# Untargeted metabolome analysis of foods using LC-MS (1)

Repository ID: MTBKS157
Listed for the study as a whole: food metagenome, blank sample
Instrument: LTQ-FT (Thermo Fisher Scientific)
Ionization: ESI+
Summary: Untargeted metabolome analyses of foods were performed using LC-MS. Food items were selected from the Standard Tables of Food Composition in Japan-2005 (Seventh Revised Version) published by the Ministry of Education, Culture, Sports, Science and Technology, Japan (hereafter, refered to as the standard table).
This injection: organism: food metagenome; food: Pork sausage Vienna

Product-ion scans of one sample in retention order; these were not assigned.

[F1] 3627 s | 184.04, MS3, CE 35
86.0723:999 124.8863:681 166.0131:55

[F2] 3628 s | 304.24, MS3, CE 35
215.9675:175 220.1727:112 230.2552:382 232.1730:226 244.3205:68 245.2686:296 258.1030:999 276.2472:573 286.2257:192

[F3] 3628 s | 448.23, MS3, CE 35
267.2237:492 375.2754:505 386.3992:414 387.5706:379 388.3785:780 404.4135:579 406.2435:573 420.3416:549 430.2082:999 431.2881:918

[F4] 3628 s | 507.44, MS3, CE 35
447.3165:258 448.3899:999

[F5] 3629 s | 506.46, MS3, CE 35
311.3443:66 447.3653:999 448.4088:284

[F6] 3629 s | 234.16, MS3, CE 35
110.0805:326 124.0087:276 124.9435:172 140.0265:304 158.9604:699 161.0343:432 201.1201:999 202.2427:278 216.1582:335 217.1312:335

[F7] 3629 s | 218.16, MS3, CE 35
109.2639:54 121.2209:72 123.0540:64 136.0057:213 137.0739:642 138.0111:999 145.0335:222 173.1251:59 190.1691:286 201.0891:771

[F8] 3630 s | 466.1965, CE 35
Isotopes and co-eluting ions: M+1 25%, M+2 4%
285.1523:558 304.1503:999 393.2807:151 394.3354:191 404.2639:134 406.3204:212 422.4352:117 448.2924:614 449.3312:394 451.2267:183

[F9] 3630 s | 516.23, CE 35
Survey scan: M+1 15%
367.1401:273 368.2733:552 385.3859:230 403.1463:321 441.0552:289 446.1810:380 473.2925:477 498.2300:999 499.0908:321 507.5523:639

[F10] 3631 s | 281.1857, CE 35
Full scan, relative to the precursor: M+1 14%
201.1666:71 218.1854:377 234.1654:999 235.1839:76

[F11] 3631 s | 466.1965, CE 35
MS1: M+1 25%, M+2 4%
285.1772:585 286.2018:480 304.1460:999 305.2009:646 394.2770:266 406.2306:282 407.2482:406 449.2955:776 450.2739:284 452.3374:262

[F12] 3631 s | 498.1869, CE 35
464.3084:999 465.2726:767 480.1934:298 481.1687:103
